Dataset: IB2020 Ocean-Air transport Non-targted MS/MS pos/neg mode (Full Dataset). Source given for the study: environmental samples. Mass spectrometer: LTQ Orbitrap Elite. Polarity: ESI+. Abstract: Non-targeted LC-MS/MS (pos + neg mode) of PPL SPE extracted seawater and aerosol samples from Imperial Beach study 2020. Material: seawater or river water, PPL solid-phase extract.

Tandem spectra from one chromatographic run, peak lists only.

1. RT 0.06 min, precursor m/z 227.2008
- STRONG (over 10%): 227.2000
- WEAK (up to 10%): 68.0364, 100.1113, 145.9363, 167.0704, 199.1111, 209.1635

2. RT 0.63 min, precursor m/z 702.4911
- STRONG (over 10%): 80.9473, 82.9443, 196.8643, 198.8613, 234.8254, 254.8219, 256.8196, 258.8165, 290.7868, 292.7838, 294.7808, 296.7781, 350.7421, 352.7392
- WEAK (up to 10%): 138.9057, 232.8281, 236.8223, 252.8362, 348.7460, 354.7361, 408.7015, 410.6971

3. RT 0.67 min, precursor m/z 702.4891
- STRONG (over 10%): 80.9473, 82.9444, 196.8645, 198.8614, 234.8254, 254.8219, 256.8199, 258.8164, 290.7868, 292.7839, 294.7809, 296.7778, 350.7425, 352.7392, 354.7369, 410.6969
- WEAK (up to 10%): 138.9059, 232.8281, 236.8226, 252.8360, 348.7442, 408.7003

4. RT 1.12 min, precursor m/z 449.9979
- STRONG (over 10%): 59.0599, 221.0495, 265.0392, 449.9961
- WEAK (up to 10%): 188.0704, 220.0412, 264.0312

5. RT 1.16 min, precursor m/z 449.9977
- STRONG (over 10%): 59.0599, 221.0495, 265.0391, 449.9976
- WEAK (up to 10%): 188.0699, 220.0418, 264.0310

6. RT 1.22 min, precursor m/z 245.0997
- STRONG (over 10%): 203.1020, 245.0977
- WEAK (up to 10%): 128.0704, 156.0707, 185.0740, 185.0914, 186.0765, 187.0565, 199.1103, 216.9348, 217.0845, 217.1213, 227.0448, 227.1044

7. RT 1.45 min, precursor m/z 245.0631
- STRONG (over 10%): 245.0623
- WEAK (up to 10%): 187.0568

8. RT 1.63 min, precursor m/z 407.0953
- STRONG (over 10%): 375.1239, 407.0951
- WEAK (up to 10%): 206.1384, 217.1012, 247.0797, 287.1441, 317.1490, 327.1043, 343.0842, 345.0988, 345.1413, 361.0982, 361.1389, 362.0850, 363.0670, 363.1071, 371.0829, 371.1241, 379.1103, 389.0919, 389.1292, 390.0780

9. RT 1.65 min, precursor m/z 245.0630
- STRONG (over 10%): 245.0623
- WEAK (up to 10%): 126.0114, 187.0571, 199.0728

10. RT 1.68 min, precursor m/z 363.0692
- STRONG (over 10%): 363.0681
- WEAK (up to 10%): 142.9379, 243.1193, 283.1128, 301.1161, 317.1108, 319.1256, 319.1637, 335.1230, 345.1058, 345.1439, 346.0901

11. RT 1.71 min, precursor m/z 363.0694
- STRONG (over 10%): 363.0684
- WEAK (up to 10%): 142.9379, 243.1193, 283.1125, 301.1150, 317.1117, 319.1261, 345.1053, 345.1437

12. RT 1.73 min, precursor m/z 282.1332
- STRONG (over 10%): 224.0910, 236.1274, 282.1344
- WEAK (up to 10%): 149.0957, 151.0748, 170.0805, 172.0597, 178.0857, 191.1061, 194.1170, 209.1167, 218.1165, 222.1116, 240.1222, 264.0850, 264.1203

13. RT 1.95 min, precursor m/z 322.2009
- STRONG (over 10%): 322.2016
- WEAK (up to 10%): 150.0907, 208.0472, 221.0921, 260.1305, 276.0851, 276.1260, 277.1176, 278.1017, 304.0826, 304.1212, 304.1576, 305.1150

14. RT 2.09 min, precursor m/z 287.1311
- STRONG (over 10%): 229.0669, 241.0858, 243.1398, 259.1086, 269.0909, 269.1211
- WEAK (up to 10%): 144.1020, 174.0760, 177.0671, 185.0954, 213.0906, 227.0701, 227.1056, 227.1429, 241.1210, 243.1148, 259.0707, 269.1580, 269.1905

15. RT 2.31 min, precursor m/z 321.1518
- STRONG (over 10%): 303.1405, 321.1506
- WEAK (up to 10%): 304.1442

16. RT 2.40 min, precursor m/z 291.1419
- STRONG (over 10%): 259.1144
- WEAK (up to 10%): 273.1252

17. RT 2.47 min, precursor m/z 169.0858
- STRONG (over 10%): 81.0694, 109.0643, 111.0435, 123.0799, 169.0884
- WEAK (up to 10%): 127.0749, 141.0905, 151.0750

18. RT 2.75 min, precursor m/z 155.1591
- STRONG (over 10%): 91.0536, 92.0599, 121.0974, 155.1584

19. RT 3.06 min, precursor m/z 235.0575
- STRONG (over 10%): 203.1173, 235.0557
- WEAK (up to 10%): 151.0385, 217.1340

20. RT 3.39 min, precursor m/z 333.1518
- STRONG (over 10%): 333.1512
- WEAK (up to 10%): 316.1895

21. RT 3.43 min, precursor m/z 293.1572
- STRONG (over 10%): 171.1202, 293.1566
- WEAK (up to 10%): 105.0330, 172.1236, 275.1462

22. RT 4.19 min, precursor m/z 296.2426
- STRONG (over 10%): 124.0750, 198.2204, 232.0957, 232.1327, 236.0941, 236.1275, 239.9822, 250.1059, 250.1427, 260.0912, 260.1281, 264.0840, 278.1010, 278.1383, 278.1743, 278.2089
- WEAK (up to 10%): 126.0902, 222.1115, 268.0598, 268.1364, 268.1861, 291.0509

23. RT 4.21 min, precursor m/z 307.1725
- STRONG (over 10%): 185.1358, 307.1721
- WEAK (up to 10%): 186.1391

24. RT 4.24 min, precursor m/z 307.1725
- STRONG (over 10%): 185.1358, 307.1722
- WEAK (up to 10%): 186.1392

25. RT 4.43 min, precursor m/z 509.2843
- STRONG (over 10%): 447.2834, 465.2938
- WEAK (up to 10%): 178.1219, 196.1327, 423.2849, 429.2720, 491.2002

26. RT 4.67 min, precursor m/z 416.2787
- STRONG (over 10%): 190.1582, 274.2153, 398.2673, 416.2813
- WEAK (up to 10%): 138.1271, 177.1501, 178.1584, 370.2745, 380.2565

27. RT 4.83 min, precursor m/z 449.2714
- STRONG (over 10%): 448.2588, 449.2701
- WEAK (up to 10%): 449.1773

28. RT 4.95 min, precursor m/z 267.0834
- STRONG (over 10%): 267.0822
- WEAK (up to 10%): 120.0801, 161.0953, 165.0898, 175.1109, 189.0904, 193.1207, 203.1056, 207.0622, 207.1004, 207.1360, 211.1109, 221.1168, 221.1329, 225.0930, 225.1282, 231.1364, 239.1055, 239.1419, 249.1070, 249.1275, 249.1442

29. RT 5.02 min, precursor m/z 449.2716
- STRONG (over 10%): 449.2704
- WEAK (up to 10%): 431.1701

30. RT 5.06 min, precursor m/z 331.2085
- STRONG (over 10%): 330.1962, 331.2074

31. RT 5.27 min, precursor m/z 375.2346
- STRONG (over 10%): 374.2219, 375.2335
- WEAK (up to 10%): 375.1468

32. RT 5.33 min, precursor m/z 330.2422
- STRONG (over 10%): 330.2416

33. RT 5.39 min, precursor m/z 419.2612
- STRONG (over 10%): 419.2595
- WEAK (up to 10%): 357.2239

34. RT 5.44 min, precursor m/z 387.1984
- STRONG (over 10%): 387.1967
- WEAK (up to 10%): 329.1924

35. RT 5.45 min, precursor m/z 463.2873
- STRONG (over 10%): 462.2708, 463.2853

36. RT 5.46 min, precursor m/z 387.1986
- STRONG (over 10%): 387.1968
- WEAK (up to 10%): 329.1927

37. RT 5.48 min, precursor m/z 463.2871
- STRONG (over 10%): 462.2709, 463.2854

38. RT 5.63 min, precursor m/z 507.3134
- STRONG (over 10%): 506.2967, 507.3117

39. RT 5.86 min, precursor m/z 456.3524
- STRONG (over 10%): 50.9213, 59.0487, 69.0007, 84.8690, 89.0659, 101.0587, 103.0744, 117.0899, 125.8786, 133.1076, 136.8779, 161.1154, 202.1667, 220.8803, 246.7826, 291.7151, 313.1955, 332.1565, 392.8083, 402.2581, 420.2702, 451.3014

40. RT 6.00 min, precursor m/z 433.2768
- STRONG (over 10%): 432.2629, 433.2740

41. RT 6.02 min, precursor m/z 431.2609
- STRONG (over 10%): 431.2602

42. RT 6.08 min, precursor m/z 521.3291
- STRONG (over 10%): 521.3267
- WEAK (up to 10%): 459.2907

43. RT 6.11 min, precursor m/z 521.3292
- STRONG (over 10%): 521.3268
- WEAK (up to 10%): 459.2904

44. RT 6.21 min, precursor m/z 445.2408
- STRONG (over 10%): 445.2355
- WEAK (up to 10%): 155.0302, 373.2148, 383.1803, 387.2340, 388.2348, 401.1878, 409.1983, 427.1653, 427.2118

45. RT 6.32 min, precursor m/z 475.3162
- STRONG (over 10%): 457.3044, 475.3178
- WEAK (up to 10%): 95.0852, 107.0851, 123.0796, 133.1004, 135.0796, 165.0901, 180.1011, 197.1291, 229.1568, 247.1680, 276.1945, 309.2144, 323.2323, 390.2521, 403.2263, 431.2004, 431.2577, 439.2892, 447.3181, 457.2194

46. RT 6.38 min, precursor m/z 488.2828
- STRONG (over 10%): 371.2389, 488.2812
- WEAK (up to 10%): 313.1973, 389.2508

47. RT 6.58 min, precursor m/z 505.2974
- STRONG (over 10%): 433.2750, 505.2958
- WEAK (up to 10%): 434.2787

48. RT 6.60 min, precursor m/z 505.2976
- STRONG (over 10%): 433.2757, 505.2964
- WEAK (up to 10%): 434.2793, 474.2148

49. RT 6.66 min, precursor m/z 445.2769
- STRONG (over 10%): 445.2759

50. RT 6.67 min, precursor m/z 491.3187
- STRONG (over 10%): 490.3036, 491.3162

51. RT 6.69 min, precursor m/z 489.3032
- STRONG (over 10%): 489.3016

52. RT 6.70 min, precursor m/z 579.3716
- STRONG (over 10%): 579.3683
- WEAK (up to 10%): 517.3331

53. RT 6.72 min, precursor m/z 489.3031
- STRONG (over 10%): 489.3019

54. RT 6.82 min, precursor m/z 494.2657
- STRONG (over 10%): 96.0769, 96.0831, 378.2777, 396.2881, 494.2668
- WEAK (up to 10%): 95.0452, 95.0514, 205.1580, 225.1631, 283.2044, 302.2473, 476.2551

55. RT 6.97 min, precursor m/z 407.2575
- STRONG (over 10%): 95.0487, 107.0853, 119.0848, 121.1006, 145.1006, 147.0801, 151.0751, 157.1005, 159.1164, 161.0955, 165.0905, 171.1163, 177.0905, 199.1115, 203.1427, 209.1318, 221.1527, 227.1423, 286.1918, 287.2018, 335.1806, 389.1937

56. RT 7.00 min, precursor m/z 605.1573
- STRONG (over 10%): 156.1013, 477.2436
- WEAK (up to 10%): 605.1536

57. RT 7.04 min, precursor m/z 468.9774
- STRONG (over 10%): 174.0671, 468.9764
- WEAK (up to 10%): 169.0127, 175.0749, 186.0151, 300.9711, 324.0612, 326.9498, 342.0721

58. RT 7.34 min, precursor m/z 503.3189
- STRONG (over 10%): 503.3176

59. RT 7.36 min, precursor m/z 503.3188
- STRONG (over 10%): 503.3179

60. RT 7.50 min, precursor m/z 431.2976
- STRONG (over 10%): 431.3007
- WEAK (up to 10%): 107.0851, 109.0642, 109.1004, 123.0797, 133.1007, 135.0803, 137.0954, 151.0748, 159.1156, 163.1107, 203.1063, 289.2144, 367.2241, 369.2015, 371.1816, 385.1991, 387.2113, 395.1819, 399.1763, 413.1900, 413.2299

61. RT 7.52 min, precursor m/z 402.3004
- STRONG (over 10%): 402.2986
- WEAK (up to 10%): 57.0125, 77.0497, 91.9859, 134.0165, 135.0496, 135.0803, 158.0341, 169.0871, 186.7869, 219.0990, 326.2831, 342.2133, 356.1913, 366.2086, 370.2740, 384.2481

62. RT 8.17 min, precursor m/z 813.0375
- STRONG (over 10%): 331.0983, 521.2337, 523.2485
- WEAK (up to 10%): 389.1389, 455.1837

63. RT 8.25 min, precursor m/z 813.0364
- STRONG (over 10%): 331.0989, 521.2332, 523.2496
- WEAK (up to 10%): 345.1145, 389.1409
